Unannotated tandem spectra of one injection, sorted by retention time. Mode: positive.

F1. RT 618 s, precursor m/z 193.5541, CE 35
m/z 105.123 = 1 / 113.121 = 2 / 114.061 = 18 / 117.133 = 12 / 121.087 = 4 / 123.067 = 3 / 129.077 = 1 / 133.157 = 5 / 137.170 = 5 / 146.991 = 29 / 149.076 = 100 / 150.041 = 6 / 151.161 = 5 / 152.030 = 31 / 152.891 = 2 / 161.097 = 2 / 165.107 = 17 / 166.050 = 2 / 170.129 = 9 / 175.089 = 30 / 175.921 = 32 / 176.976 = 88 / 178.024 = 48 / 179.077 = 12 / 183.980 = 7 / 191.037 = 2.

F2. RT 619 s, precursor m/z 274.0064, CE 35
m/z 121.153 = 11 / 147.104 = 11 / 149.158 = 12 / 163.202 = 52 / 172.194 = 12 / 175.209 = 14 / 183.882 = 10 / 185.219 = 14 / 189.130 = 30 / 201.171 = 29 / 202.070 = 32 / 207.977 = 15 / 215.890 = 22 / 217.117 = 62 / 227.239 = 20 / 228.002 = 98 / 229.994 = 82 / 232.165 = 23 / 238.071 = 18 / 245.147 = 18 / 246.136 = 36 / 246.885 = 11 / 247.765 = 10 / 255.237 = 100 / 256.171 = 91 / 257.140 = 13 / 258.046 = 22 / 259.019 = 18.

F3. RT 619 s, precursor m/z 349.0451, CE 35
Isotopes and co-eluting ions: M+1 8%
m/z 136.095 = 44 / 137.124 = 32 / 175.177 = 3 / 187.135 = 4 / 201.094 = 4 / 216.133 = 3 / 231.972 = 42 / 233.006 = 14 / 243.885 = 5 / 250.147 = 8 / 251.014 = 3 / 258.963 = 11 / 262.004 = 4 / 275.781 = 4 / 283.070 = 5 / 284.830 = 4 / 289.029 = 4 / 289.878 = 6 / 302.005 = 13 / 303.048 = 100 / 303.959 = 21 / 304.783 = 14 / 307.086 = 3 / 308.065 = 7 / 320.860 = 5 / 322.176 = 5 / 330.958 = 44 / 333.850 = 4.

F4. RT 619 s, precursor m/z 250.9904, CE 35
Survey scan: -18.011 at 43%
m/z 86.095 = 3 / 97.104 = 1 / 115.058 = 2 / 115.956 = 2 / 136.175 = 12 / 162.208 = 1 / 166.173 = 3 / 173.058 = 4 / 174.174 = 11 / 175.083 = 1 / 180.199 = 19 / 181.077 = 2 / 191.178 = 1 / 204.102 = 1 / 204.968 = 11 / 207.116 = 8 / 209.034 = 7 / 210.018 = 12 / 220.871 = 1 / 223.049 = 12 / 228.038 = 8 / 232.866 = 68 / 234.983 = 100 / 235.961 = 2 / 241.029 = 1 / 242.106 = 2 / 243.007 = 9.

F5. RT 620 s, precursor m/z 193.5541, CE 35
m/z 73.973 = 1 / 81.087 = 1 / 100.139 = 1 / 109.091 = 2 / 113.064 = 2 / 114.092 = 21 / 117.143 = 13 / 120.029 = 1 / 123.045 = 3 / 133.161 = 1 / 137.178 = 4 / 147.133 = 39 / 149.026 = 100 / 150.084 = 5 / 151.192 = 6 / 152.014 = 39 / 152.961 = 6 / 163.055 = 1 / 164.950 = 12 / 165.823 = 6 / 170.193 = 9 / 175.099 = 43 / 176.003 = 36 / 177.006 = 62 / 177.994 = 52 / 179.007 = 8 / 187.978 = 1.

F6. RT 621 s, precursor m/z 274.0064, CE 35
m/z 149.198 = 15 / 180.128 = 9 / 183.052 = 17 / 184.171 = 14 / 186.004 = 19 / 189.039 = 11 / 191.088 = 12 / 201.169 = 15 / 202.121 = 37 / 209.969 = 14 / 217.274 = 52 / 218.268 = 11 / 221.249 = 15 / 223.148 = 11 / 227.972 = 66 / 229.954 = 58 / 230.997 = 17 / 233.002 = 42 / 233.971 = 12 / 243.797 = 9 / 245.981 = 100 / 250.841 = 40 / 253.113 = 11 / 256.314 = 40 / 257.954 = 62 / 258.931 = 52 / 265.063 = 20 / 269.215 = 18.

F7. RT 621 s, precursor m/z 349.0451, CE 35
m/z 136.067 = 34 / 137.131 = 27 / 171.994 = 5 / 186.120 = 6 / 216.073 = 3 / 232.009 = 34 / 233.028 = 12 / 242.814 = 2 / 246.998 = 5 / 250.044 = 5 / 256.913 = 2 / 258.910 = 3 / 290.142 = 3 / 292.145 = 4 / 300.752 = 3 / 302.142 = 20 / 303.047 = 100 / 304.029 = 22 / 304.915 = 19 / 306.982 = 2 / 307.934 = 3 / 313.176 = 6 / 317.193 = 3 / 321.021 = 3 / 322.107 = 5 / 331.140 = 36 / 333.387 = 10 / 334.206 = 7.

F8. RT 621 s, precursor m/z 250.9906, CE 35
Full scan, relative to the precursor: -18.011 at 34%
m/z 115.104 = 3 / 145.156 = 1 / 162.029 = 2 / 172.981 = 9 / 180.218 = 10 / 188.920 = 1 / 191.051 = 2 / 194.001 = 2 / 195.156 = 1 / 204.007 = 2 / 204.997 = 13 / 206.128 = 3 / 207.082 = 3 / 209.084 = 10 / 210.031 = 9 / 211.086 = 2 / 221.019 = 2 / 222.151 = 4 / 223.022 = 15 / 224.034 = 2 / 227.113 = 2 / 228.134 = 5 / 232.912 = 61 / 233.959 = 1 / 235.016 = 100 / 236.094 = 2 / 242.040 = 2 / 243.039 = 7.

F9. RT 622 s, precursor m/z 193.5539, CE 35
m/z 74.097 = 2 / 113.134 = 6 / 114.035 = 22 / 117.146 = 12 / 119.154 = 2 / 133.056 = 5 / 134.978 = 5 / 137.182 = 4 / 146.966 = 45 / 149.077 = 100 / 150.060 = 4 / 152.124 = 44 / 153.045 = 10 / 160.087 = 2 / 161.006 = 5 / 164.995 = 11 / 165.951 = 2 / 170.006 = 2 / 170.888 = 2 / 175.085 = 42 / 176.013 = 37 / 177.002 = 78 / 178.007 = 75 / 178.992 = 14 / 184.238 = 3.

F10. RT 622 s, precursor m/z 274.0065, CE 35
m/z 135.007 = 9 / 149.178 = 20 / 160.031 = 9 / 163.018 = 12 / 176.228 = 12 / 184.236 = 9 / 189.029 = 9 / 201.170 = 15 / 202.106 = 18 / 203.180 = 10 / 206.965 = 7 / 210.128 = 9 / 217.089 = 13 / 224.196 = 10 / 227.865 = 56 / 230.044 = 63 / 233.048 = 19 / 237.967 = 19 / 244.049 = 35 / 246.135 = 100 / 247.128 = 22 / 255.192 = 74 / 256.101 = 58 / 258.231 = 33 / 259.127 = 38 / 260.183 = 17 / 262.027 = 18 / 265.138 = 12.

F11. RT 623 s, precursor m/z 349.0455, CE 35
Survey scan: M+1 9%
m/z 136.147 = 29 / 137.167 = 8 / 200.906 = 2 / 214.215 = 4 / 215.107 = 2 / 220.244 = 2 / 231.866 = 27 / 232.979 = 5 / 242.807 = 2 / 244.266 = 5 / 247.121 = 3 / 258.798 = 6 / 261.024 = 2 / 276.914 = 10 / 290.253 = 5 / 292.164 = 3 / 302.150 = 18 / 303.054 = 100 / 303.929 = 17 / 304.894 = 11 / 305.822 = 2 / 307.880 = 7 / 313.022 = 4 / 322.073 = 2 / 326.118 = 4 / 330.961 = 43 / 331.982 = 4 / 332.862 = 6.

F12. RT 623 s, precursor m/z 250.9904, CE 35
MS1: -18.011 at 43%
m/z 95.082 = 2 / 116.143 = 6 / 138.093 = 2 / 166.211 = 5 / 171.789 = 2 / 173.210 = 8 / 176.228 = 2 / 178.956 = 1 / 180.111 = 7 / 205.067 = 10 / 207.024 = 6 / 208.033 = 3 / 208.962 = 9 / 209.976 = 9 / 210.943 = 1 / 220.894 = 1 / 223.043 = 12 / 224.093 = 2 / 225.028 = 1 / 226.827 = 1 / 228.137 = 4 / 232.797 = 55 / 233.752 = 4 / 234.950 = 100 / 235.941 = 3 / 241.096 = 3 / 241.987 = 2 / 243.002 = 11.

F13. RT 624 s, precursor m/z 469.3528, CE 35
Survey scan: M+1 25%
m/z 275.120 = 5 / 298.996 = 5 / 313.951 = 5 / 321.170 = 12 / 333.341 = 11 / 335.218 = 20 / 342.173 = 8 / 354.393 = 14 / 376.141 = 10 / 377.243 = 18 / 378.374 = 12 / 380.945 = 15 / 387.130 = 16 / 395.981 = 8 / 407.213 = 7 / 411.334 = 16 / 422.959 = 100 / 423.969 = 61 / 424.757 = 12 / 428.058 = 14 / 429.042 = 7 / 441.104 = 6 / 449.143 = 13 / 450.947 = 57 / 452.931 = 24 / 454.088 = 17 / 454.821 = 8 / 460.950 = 8.

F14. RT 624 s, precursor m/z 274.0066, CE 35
m/z 121.073 = 9 / 122.962 = 6 / 149.170 = 5 / 156.991 = 7 / 161.161 = 5 / 172.099 = 10 / 185.236 = 5 / 200.042 = 6 / 201.104 = 25 / 202.059 = 23 / 203.209 = 5 / 211.152 = 4 / 212.092 = 11 / 215.007 = 5 / 217.070 = 18 / 218.157 = 15 / 222.932 = 7 / 228.087 = 33 / 229.278 = 7 / 230.257 = 44 / 231.982 = 8 / 232.867 = 29 / 246.051 = 63 / 255.295 = 53 / 256.123 = 100 / 258.862 = 36 / 259.793 = 6 / 270.932 = 7.

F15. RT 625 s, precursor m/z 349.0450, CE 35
m/z 136.160 = 29 / 137.131 = 10 / 172.055 = 8 / 187.240 = 5 / 214.893 = 3 / 231.928 = 36 / 233.051 = 11 / 242.988 = 7 / 244.175 = 13 / 247.136 = 4 / 249.839 = 6 / 259.074 = 3 / 260.948 = 8 / 284.831 = 3 / 287.197 = 3 / 290.035 = 4 / 302.153 = 20 / 303.156 = 100 / 304.067 = 29 / 305.009 = 8 / 307.037 = 8 / 307.856 = 6 / 312.865 = 4 / 320.739 = 7 / 325.780 = 7 / 330.830 = 40 / 333.054 = 4 / 333.958 = 5.

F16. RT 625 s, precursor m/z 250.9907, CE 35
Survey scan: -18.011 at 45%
m/z 107.053 = 2 / 117.124 = 2 / 135.991 = 13 / 165.994 = 7 / 167.217 = 2 / 172.980 = 4 / 174.188 = 5 / 175.083 = 4 / 180.159 = 10 / 194.097 = 2 / 195.197 = 2 / 205.040 = 11 / 206.089 = 3 / 207.106 = 15 / 209.130 = 6 / 210.069 = 11 / 222.065 = 2 / 223.029 = 9 / 224.186 = 2 / 227.893 = 13 / 230.764 = 2 / 232.967 = 62 / 234.923 = 100 / 236.129 = 3 / 241.140 = 3 / 242.138 = 2 / 242.874 = 5 / 249.170 = 3.

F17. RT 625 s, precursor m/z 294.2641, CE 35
m/z 173.047 = 3 / 202.045 = 3 / 220.265 = 1 / 228.069 = 1 / 237.200 = 1 / 248.984 = 100 / 249.947 = 3 / 251.066 = 2 / 252.887 = 4 / 263.960 = 1 / 270.933 = 2 / 275.966 = 2 / 279.110 = 2.

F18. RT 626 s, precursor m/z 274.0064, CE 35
m/z 132.987 = 7 / 145.105 = 8 / 149.181 = 16 / 171.221 = 8 / 172.009 = 8 / 175.086 = 6 / 176.060 = 13 / 185.811 = 7 / 188.191 = 7 / 201.175 = 10 / 211.221 = 7 / 215.906 = 19 / 217.250 = 36 / 217.991 = 20 / 228.131 = 17 / 229.931 = 45 / 231.185 = 6 / 233.087 = 26 / 238.278 = 7 / 244.124 = 9 / 246.160 = 100 / 247.113 = 16 / 248.017 = 7 / 250.765 = 16 / 254.953 = 14 / 256.068 = 84 / 258.149 = 47 / 262.937 = 6.

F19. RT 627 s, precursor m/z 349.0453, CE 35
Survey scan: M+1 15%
m/z 136.096 = 25 / 137.141 = 16 / 171.944 = 12 / 187.094 = 4 / 219.126 = 4 / 231.892 = 37 / 233.103 = 10 / 235.223 = 8 / 244.061 = 8 / 245.193 = 10 / 245.971 = 4 / 249.791 = 6 / 253.140 = 4 / 258.978 = 10 / 261.083 = 3 / 290.037 = 7 / 294.862 = 4 / 303.069 = 100 / 303.945 = 16 / 304.905 = 16 / 308.011 = 10 / 312.976 = 5 / 315.830 = 5 / 319.161 = 4 / 324.152 = 3 / 328.206 = 5 / 330.363 = 6 / 331.047 = 55.

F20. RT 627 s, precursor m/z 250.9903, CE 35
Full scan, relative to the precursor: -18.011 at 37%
m/z 116.076 = 3 / 117.098 = 1 / 118.055 = 1 / 166.148 = 4 / 170.861 = 1 / 175.188 = 2 / 176.056 = 3 / 180.204 = 7 / 197.901 = 2 / 205.119 = 8 / 207.143 = 12 / 209.258 = 3 / 209.999 = 6 / 210.920 = 2 / 212.152 = 2 / 223.077 = 15 / 224.096 = 2 / 227.900 = 25 / 232.982 = 39 / 234.935 = 100 / 236.127 = 2 / 241.047 = 3 / 242.204 = 2 / 243.055 = 4.

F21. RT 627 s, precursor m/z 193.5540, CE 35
m/z 113.014 = 3 / 114.091 = 20 / 117.070 = 10 / 119.092 = 2 / 137.099 = 5 / 147.027 = 36 / 148.916 = 100 / 150.018 = 3 / 151.075 = 5 / 152.040 = 32 / 153.039 = 6 / 157.151 = 1 / 165.032 = 10 / 169.936 = 3 / 175.030 = 31 / 175.933 = 36 / 176.984 = 57 / 178.044 = 55 / 179.098 = 7 / 180.101 = 1 / 186.140 = 1.

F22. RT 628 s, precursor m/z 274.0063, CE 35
m/z 158.198 = 10 / 170.834 = 5 / 172.176 = 8 / 175.098 = 7 / 179.032 = 7 / 185.067 = 5 / 199.012 = 9 / 200.145 = 7 / 202.106 = 11 / 204.116 = 9 / 205.168 = 11 / 210.088 = 5 / 217.050 = 29 / 230.073 = 25 / 231.095 = 8 / 233.035 = 36 / 235.034 = 10 / 244.151 = 11 / 246.148 = 100 / 248.032 = 8 / 251.094 = 6 / 255.279 = 85 / 256.121 = 39 / 256.820 = 5 / 258.014 = 10 / 258.937 = 30 / 264.976 = 14 / 270.030 = 5.

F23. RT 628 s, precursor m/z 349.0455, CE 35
m/z 136.121 = 17 / 172.007 = 7 / 185.874 = 2 / 198.925 = 2 / 203.165 = 2 / 231.875 = 38 / 232.896 = 13 / 241.218 = 2 / 245.118 = 3 / 247.126 = 8 / 261.037 = 3 / 263.056 = 4 / 287.011 = 5 / 290.175 = 5 / 291.096 = 8 / 301.916 = 18 / 303.043 = 100 / 303.811 = 29 / 304.693 = 9 / 305.828 = 6 / 306.966 = 4 / 307.958 = 10 / 313.315 = 3 / 327.938 = 3 / 330.917 = 52 / 333.815 = 5 / 339.390 = 2 / 342.892 = 4.

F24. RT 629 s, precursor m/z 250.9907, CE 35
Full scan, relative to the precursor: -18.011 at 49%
m/z 115.087 = 3 / 116.076 = 3 / 117.050 = 3 / 136.111 = 8 / 166.124 = 4 / 172.217 = 2 / 173.020 = 3 / 174.119 = 12 / 175.131 = 1 / 176.172 = 2 / 180.098 = 11 / 194.166 = 2 / 205.082 = 13 / 206.914 = 14 / 208.158 = 3 / 209.043 = 13 / 210.106 = 9 / 212.840 = 2 / 215.030 = 2 / 219.258 = 2 / 223.034 = 12 / 224.065 = 4 / 227.994 = 47 / 233.049 = 38 / 234.943 = 100 / 241.289 = 6 / 242.147 = 4 / 243.163 = 13.

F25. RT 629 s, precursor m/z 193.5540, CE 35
m/z 105.950 = 3 / 114.093 = 29 / 117.109 = 14 / 123.141 = 3 / 132.990 = 7 / 136.172 = 2 / 136.998 = 3 / 147.102 = 43 / 148.994 = 100 / 150.040 = 10 / 151.165 = 12 / 152.041 = 54 / 152.921 = 9 / 161.123 = 5 / 165.115 = 18 / 166.124 = 2 / 166.936 = 2 / 175.140 = 64 / 175.944 = 37 / 176.978 = 98 / 177.980 = 92 / 179.059 = 22 / 184.095 = 1 / 191.076 = 2.

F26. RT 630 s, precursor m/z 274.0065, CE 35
m/z 147.123 = 8 / 156.096 = 7 / 164.061 = 9 / 172.040 = 35 / 173.946 = 7 / 177.123 = 12 / 179.985 = 27 / 183.947 = 16 / 189.222 = 12 / 189.916 = 13 / 200.120 = 7 / 202.237 = 17 / 204.208 = 10 / 210.057 = 27 / 211.991 = 13 / 213.194 = 20 / 228.021 = 32 / 229.857 = 45 / 232.976 = 95 / 238.136 = 11 / 246.123 = 86 / 251.761 = 13 / 255.099 = 26 / 256.188 = 100 / 258.180 = 19 / 259.137 = 26 / 261.974 = 13 / 270.934 = 10.

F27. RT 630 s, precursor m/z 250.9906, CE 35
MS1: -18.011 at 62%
m/z 115.117 = 2 / 116.130 = 3 / 117.004 = 2 / 133.124 = 2 / 136.089 = 13 / 162.133 = 2 / 163.164 = 2 / 174.058 = 13 / 175.188 = 3 / 180.227 = 9 / 181.155 = 3 / 193.158 = 2 / 195.205 = 1 / 198.045 = 2 / 205.004 = 16 / 207.107 = 11 / 208.912 = 6 / 209.999 = 13 / 219.070 = 4 / 223.048 = 18 / 224.066 = 2 / 227.894 = 52 / 228.796 = 3 / 233.044 = 57 / 234.930 = 100 / 235.956 = 3 / 242.234 = 2 / 243.178 = 12.

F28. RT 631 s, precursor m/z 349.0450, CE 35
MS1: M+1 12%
m/z 172.003 = 9 / 172.963 = 4 / 215.249 = 6 / 218.018 = 3 / 231.937 = 43 / 233.129 = 9 / 243.007 = 6 / 245.955 = 4 / 246.952 = 6 / 250.776 = 3 / 259.020 = 10 / 262.230 = 3 / 288.942 = 5 / 290.195 = 7 / 293.014 = 3 / 302.322 = 35 / 303.134 = 100 / 304.015 = 16 / 304.879 = 15 / 306.063 = 3 / 307.993 = 8 / 320.911 = 3 / 330.354 = 9 / 331.077 = 49 / 333.298 = 8 / 334.056 = 4 / 336.392 = 8 / 340.936 = 3.

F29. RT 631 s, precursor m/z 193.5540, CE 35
m/z 91.123 = 1 / 95.035 = 1 / 97.013 = 2 / 112.867 = 5 / 114.025 = 19 / 117.089 = 14 / 123.157 = 4 / 135.162 = 3 / 137.164 = 4 / 142.133 = 2 / 146.025 = 2 / 147.027 = 65 / 148.954 = 100 / 150.136 = 5 / 152.084 = 39 / 153.031 = 7 / 161.130 = 2 / 163.120 = 3 / 164.973 = 16 / 166.059 = 4 / 167.004 = 1 / 173.022 = 6 / 175.006 = 38 / 176.022 = 35 / 176.954 = 67 / 177.977 = 70 / 178.972 = 13 / 181.185 = 3.

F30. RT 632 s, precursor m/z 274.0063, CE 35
m/z 159.135 = 7 / 162.983 = 17 / 172.116 = 18 / 176.189 = 13 / 177.048 = 14 / 180.182 = 6 / 184.012 = 16 / 189.170 = 22 / 199.185 = 6 / 200.222 = 8 / 203.150 = 28 / 204.111 = 6 / 205.794 = 7 / 217.236 = 24 / 228.116 = 22 / 229.109 = 8 / 230.076 = 39 / 232.952 = 22 / 234.024 = 10 / 245.977 = 49 / 247.735 = 15 / 251.205 = 20 / 253.210 = 7 / 255.208 = 100 / 256.036 = 45 / 258.150 = 15 / 259.107 = 24 / 272.019 = 9.

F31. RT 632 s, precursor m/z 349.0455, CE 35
m/z 171.998 = 6 / 172.957 = 3 / 215.219 = 2 / 232.006 = 25 / 233.054 = 8 / 245.051 = 3 / 246.979 = 4 / 249.739 = 3 / 259.000 = 10 / 277.140 = 9 / 281.193 = 2 / 284.777 = 3 / 287.257 = 8 / 290.016 = 9 / 291.028 = 4 / 291.800 = 6 / 302.240 = 28 / 303.217 = 100 / 304.085 = 9 / 304.910 = 14 / 307.247 = 7 / 307.895 = 4 / 313.073 = 4 / 321.962 = 4 / 330.939 = 36 / 332.223 = 3 / 334.071 = 6 / 334.929 = 6.

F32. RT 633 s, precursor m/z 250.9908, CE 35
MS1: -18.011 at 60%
m/z 115.047 = 1 / 116.099 = 2 / 136.055 = 14 / 172.974 = 2 / 174.083 = 7 / 175.129 = 1 / 180.186 = 8 / 182.183 = 1 / 192.108 = 3 / 194.170 = 2 / 205.118 = 8 / 207.110 = 6 / 208.251 = 2 / 209.234 = 5 / 210.122 = 4 / 211.138 = 2 / 213.274 = 1 / 214.270 = 2 / 220.047 = 1 / 222.990 = 15 / 224.072 = 1 / 224.857 = 2 / 228.085 = 30 / 232.901 = 50 / 235.002 = 100 / 235.849 = 6 / 242.200 = 3 / 243.067 = 8.

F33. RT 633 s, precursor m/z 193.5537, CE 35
m/z 113.070 = 3 / 114.075 = 24 / 117.069 = 12 / 123.161 = 1 / 130.945 = 3 / 133.145 = 3 / 135.119 = 2 / 136.946 = 5 / 145.068 = 2 / 147.089 = 35 / 149.025 = 85 / 150.054 = 7 / 151.190 = 11 / 151.986 = 43 / 152.911 = 8 / 160.917 = 3 / 164.210 = 2 / 165.172 = 15 / 169.917 = 2 / 171.039 = 2 / 175.067 = 39 / 175.998 = 29 / 177.055 = 100 / 177.986 = 60 / 179.048 = 16 / 184.049 = 9.

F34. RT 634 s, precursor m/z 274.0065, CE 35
m/z 147.976 = 15 / 154.203 = 9 / 156.073 = 26 / 172.089 = 13 / 173.216 = 10 / 180.026 = 16 / 186.109 = 19 / 201.984 = 19 / 203.144 = 57 / 213.044 = 10 / 228.046 = 24 / 230.079 = 81 / 231.211 = 18 / 232.020 = 34 / 233.012 = 90 / 241.768 = 13 / 243.192 = 8 / 244.035 = 7 / 245.959 = 100 / 247.905 = 6 / 250.720 = 26 / 253.165 = 12 / 255.065 = 99 / 256.123 = 72 / 256.831 = 14 / 257.861 = 14 / 258.914 = 25 / 265.105 = 28.

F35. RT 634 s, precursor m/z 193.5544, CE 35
m/z 93.002 = 1 / 112.995 = 4 / 114.072 = 27 / 117.054 = 14 / 136.133 = 2 / 137.139 = 7 / 147.071 = 35 / 148.056 = 2 / 149.019 = 100 / 150.024 = 6 / 152.093 = 33 / 152.935 = 10 / 158.150 = 1 / 161.202 = 3 / 165.045 = 15 / 166.087 = 5 / 170.190 = 2 / 175.100 = 57 / 176.002 = 41 / 177.005 = 97 / 178.005 = 79 / 178.942 = 19 / 180.003 = 2.

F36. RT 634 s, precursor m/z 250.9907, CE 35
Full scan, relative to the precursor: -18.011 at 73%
m/z 87.098 = 2 / 114.973 = 2 / 116.122 = 2 / 136.016 = 10 / 165.972 = 2 / 173.058 = 4 / 174.055 = 12 / 174.999 = 3 / 176.144 = 2 / 180.156 = 9 / 181.109 = 2 / 203.049 = 1 / 204.996 = 7 / 206.005 = 2 / 207.040 = 7 / 208.236 = 2 / 209.083 = 5 / 209.909 = 15 / 212.166 = 2 / 222.233 = 2 / 223.027 = 8 / 223.971 = 3 / 224.942 = 1 / 227.822 = 30 / 232.991 = 43 / 234.897 = 100 / 242.033 = 4 / 243.226 = 6.

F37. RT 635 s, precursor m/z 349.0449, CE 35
m/z 136.082 = 23 / 137.175 = 10 / 172.083 = 8 / 200.960 = 3 / 216.980 = 3 / 219.034 = 3 / 232.060 = 46 / 233.104 = 17 / 242.850 = 10 / 243.950 = 4 / 245.156 = 3 / 250.958 = 4 / 260.942 = 6 / 262.104 = 4 / 302.084 = 33 / 303.087 = 100 / 303.960 = 20 / 304.947 = 24 / 308.041 = 17 / 313.008 = 3 / 317.040 = 5 / 321.044 = 6 / 321.888 = 3 / 326.030 = 10 / 330.176 = 7 / 330.921 = 27 / 334.036 = 5 / 340.031 = 10.

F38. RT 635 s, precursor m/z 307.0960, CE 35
m/z 178.118 = 6 / 201.161 = 1 / 216.995 = 100 / 261.053 = 4 / 265.961 = 7 / 288.823 = 1.

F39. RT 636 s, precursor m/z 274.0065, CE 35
m/z 95.053 = 16 / 147.108 = 9 / 163.103 = 16 / 168.109 = 14 / 170.068 = 16 / 172.007 = 25 / 180.078 = 10 / 185.013 = 12 / 201.193 = 21 / 202.039 = 24 / 203.219 = 20 / 207.250 = 10 / 210.101 = 41 / 211.116 = 12 / 215.005 = 15 / 225.116 = 19 / 228.008 = 78 / 231.248 = 18 / 232.917 = 57 / 243.972 = 28 / 245.020 = 17 / 246.129 = 100 / 246.915 = 17 / 247.819 = 17 / 255.184 = 97 / 255.866 = 66 / 257.953 = 24 / 258.943 = 24.

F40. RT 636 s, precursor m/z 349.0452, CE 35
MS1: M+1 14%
m/z 136.104 = 10 / 185.993 = 5 / 200.957 = 6 / 202.221 = 4 / 232.047 = 51 / 233.075 = 14 / 243.024 = 6 / 245.036 = 4 / 258.252 = 7 / 259.042 = 6 / 261.144 = 7 / 273.178 = 8 / 277.098 = 4 / 289.873 = 4 / 295.748 = 4 / 302.213 = 18 / 303.146 = 100 / 304.032 = 22 / 304.993 = 20 / 306.014 = 5 / 308.054 = 10 / 320.751 = 7 / 322.187 = 6 / 326.009 = 7 / 330.217 = 6 / 330.998 = 45 / 333.036 = 7 / 334.276 = 5.

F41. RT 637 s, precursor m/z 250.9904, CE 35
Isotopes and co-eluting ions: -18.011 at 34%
m/z 115.132 = 3 / 117.107 = 4 / 167.174 = 2 / 173.062 = 6 / 174.088 = 20 / 174.978 = 2 / 180.174 = 10 / 181.222 = 2 / 205.061 = 8 / 207.039 = 11 / 208.067 = 2 / 209.032 = 7 / 210.107 = 7 / 219.025 = 2 / 220.944 = 1 / 222.892 = 15 / 224.069 = 5 / 224.866 = 4 / 227.741 = 22 / 229.058 = 2 / 232.094 = 3 / 233.066 = 60 / 234.949 = 100 / 235.882 = 5 / 241.089 = 3 / 242.062 = 4 / 243.137 = 9 / 250.990 = 5.

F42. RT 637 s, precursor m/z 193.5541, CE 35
m/z 95.060 = 1 / 104.882 = 1 / 114.078 = 23 / 117.005 = 11 / 132.162 = 2 / 133.081 = 6 / 135.153 = 8 / 147.024 = 37 / 148.084 = 4 / 149.093 = 100 / 149.927 = 3 / 151.943 = 47 / 153.104 = 6 / 161.153 = 11 / 164.919 = 20 / 166.006 = 3 / 170.222 = 9 / 171.116 = 1 / 173.038 = 5 / 175.117 = 43 / 176.041 = 35 / 176.955 = 73 / 177.961 = 71 / 179.024 = 19 / 184.079 = 2.

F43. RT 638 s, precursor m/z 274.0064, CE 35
m/z 162.098 = 16 / 163.130 = 9 / 172.154 = 14 / 175.175 = 11 / 179.931 = 9 / 185.230 = 8 / 185.996 = 9 / 189.185 = 7 / 190.077 = 9 / 208.010 = 12 / 210.025 = 9 / 213.082 = 14 / 216.269 = 13 / 217.268 = 20 / 218.109 = 34 / 227.891 = 54 / 231.087 = 25 / 232.268 = 23 / 232.998 = 42 / 239.041 = 9 / 246.009 = 83 / 248.098 = 9 / 249.775 = 19 / 250.785 = 23 / 255.244 = 59 / 256.155 = 100 / 258.222 = 14 / 259.111 = 63.

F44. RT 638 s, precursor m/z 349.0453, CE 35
m/z 114.139 = 3 / 136.176 = 20 / 137.117 = 6 / 230.960 = 2 / 232.046 = 22 / 233.009 = 5 / 243.073 = 5 / 243.958 = 2 / 247.092 = 3 / 248.961 = 2 / 250.026 = 6 / 258.969 = 10 / 260.832 = 6 / 276.336 = 2 / 283.067 = 2 / 288.277 = 3 / 290.924 = 8 / 302.112 = 16 / 303.064 = 100 / 303.997 = 14 / 304.994 = 14 / 305.911 = 3 / 307.937 = 16 / 320.659 = 9 / 331.083 = 47 / 333.051 = 5 / 334.140 = 5 / 345.918 = 2.

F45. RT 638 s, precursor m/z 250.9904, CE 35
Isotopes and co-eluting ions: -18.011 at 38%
m/z 86.109 = 2 / 115.139 = 3 / 116.142 = 6 / 117.089 = 4 / 166.062 = 4 / 173.028 = 5 / 174.171 = 13 / 175.070 = 3 / 178.104 = 1 / 180.145 = 6 / 181.006 = 1 / 190.005 = 1 / 205.054 = 12 / 206.959 = 7 / 209.104 = 14 / 210.022 = 11 / 220.937 = 2 / 223.059 = 10 / 223.929 = 2 / 225.047 = 3 / 227.833 = 18 / 231.009 = 2 / 233.050 = 68 / 234.913 = 100 / 235.893 = 4 / 241.184 = 8 / 242.077 = 4 / 243.135 = 8.

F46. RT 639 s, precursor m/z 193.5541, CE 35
m/z 98.120 = 1 / 104.876 = 1 / 114.056 = 21 / 117.007 = 13 / 120.116 = 1 / 129.108 = 1 / 131.151 = 2 / 133.049 = 7 / 137.032 = 6 / 146.055 = 4 / 147.020 = 40 / 148.967 = 94 / 150.049 = 12 / 151.877 = 50 / 153.051 = 8 / 161.020 = 4 / 165.117 = 22 / 166.200 = 4 / 167.072 = 4 / 175.081 = 50 / 176.007 = 38 / 176.989 = 95 / 178.040 = 100 / 178.962 = 16.

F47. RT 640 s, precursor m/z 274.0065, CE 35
m/z 137.137 = 8 / 149.091 = 26 / 164.126 = 12 / 171.218 = 8 / 185.211 = 19 / 186.009 = 9 / 202.132 = 28 / 211.836 = 7 / 213.156 = 16 / 214.751 = 18 / 217.118 = 24 / 228.114 = 43 / 229.209 = 16 / 230.142 = 58 / 230.905 = 11 / 232.276 = 15 / 233.063 = 47 / 241.220 = 16 / 245.930 = 100 / 246.913 = 21 / 247.909 = 27 / 250.841 = 20 / 256.279 = 48 / 258.048 = 9 / 259.130 = 33 / 262.300 = 14 / 264.128 = 25 / 265.326 = 15.

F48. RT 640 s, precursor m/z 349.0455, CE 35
m/z 136.107 = 12 / 137.103 = 10 / 216.222 = 3 / 232.078 = 28 / 233.038 = 7 / 242.964 = 5 / 244.090 = 4 / 244.835 = 3 / 258.050 = 4 / 259.016 = 5 / 273.004 = 4 / 275.953 = 4 / 290.297 = 3 / 291.117 = 5 / 293.084 = 4 / 296.079 = 4 / 302.367 = 34 / 303.096 = 100 / 304.023 = 15 / 304.990 = 14 / 305.872 = 4 / 307.816 = 9 / 316.991 = 3 / 321.787 = 3 / 330.989 = 58 / 332.010 = 3 / 333.929 = 8 / 340.030 = 3.

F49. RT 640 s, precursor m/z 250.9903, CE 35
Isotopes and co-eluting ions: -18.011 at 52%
m/z 117.145 = 2 / 136.177 = 12 / 166.073 = 6 / 172.933 = 8 / 174.226 = 14 / 176.103 = 2 / 180.171 = 12 / 187.128 = 2 / 191.998 = 1 / 192.940 = 4 / 193.877 = 2 / 204.967 = 3 / 205.931 = 1 / 207.006 = 14 / 207.965 = 4 / 209.042 = 10 / 210.045 = 13 / 222.872 = 19 / 227.051 = 7 / 228.148 = 6 / 230.013 = 1 / 232.009 = 5 / 232.966 = 64 / 234.883 = 100 / 235.910 = 3 / 240.944 = 3 / 242.117 = 1 / 243.005 = 7.

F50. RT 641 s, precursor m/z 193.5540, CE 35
m/z 93.911 = 2 / 109.097 = 4 / 111.015 = 1 / 112.995 = 5 / 114.044 = 25 / 117.027 = 15 / 129.098 = 1 / 130.928 = 3 / 133.130 = 6 / 142.182 = 1 / 146.977 = 39 / 149.055 = 100 / 150.182 = 5 / 151.909 = 47 / 152.963 = 9 / 163.911 = 2 / 165.117 = 28 / 166.066 = 3 / 167.130 = 1 / 169.951 = 4 / 175.072 = 42 / 176.001 = 41 / 177.014 = 93 / 177.988 = 55 / 179.009 = 17 / 187.978 = 2.

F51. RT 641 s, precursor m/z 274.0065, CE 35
m/z 131.158 = 10 / 135.174 = 23 / 147.060 = 12 / 149.164 = 20 / 172.126 = 17 / 174.197 = 14 / 175.215 = 17 / 176.074 = 18 / 179.803 = 30 / 189.011 = 24 / 200.152 = 13 / 203.999 = 11 / 210.125 = 12 / 213.979 = 20 / 215.074 = 15 / 227.970 = 62 / 228.849 = 16 / 230.150 = 85 / 233.132 = 33 / 246.205 = 100 / 246.949 = 11 / 248.035 = 15 / 251.081 = 32 / 255.221 = 78 / 256.094 = 51 / 258.104 = 16 / 258.850 = 13 / 260.224 = 11.

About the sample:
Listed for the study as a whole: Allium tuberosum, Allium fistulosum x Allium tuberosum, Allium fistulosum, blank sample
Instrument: LTQ-FT (Thermo Fisher Scientific)
Run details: organism: Allium fistulosum; tissue: leaf; cultivar: Nissatonegi
Title: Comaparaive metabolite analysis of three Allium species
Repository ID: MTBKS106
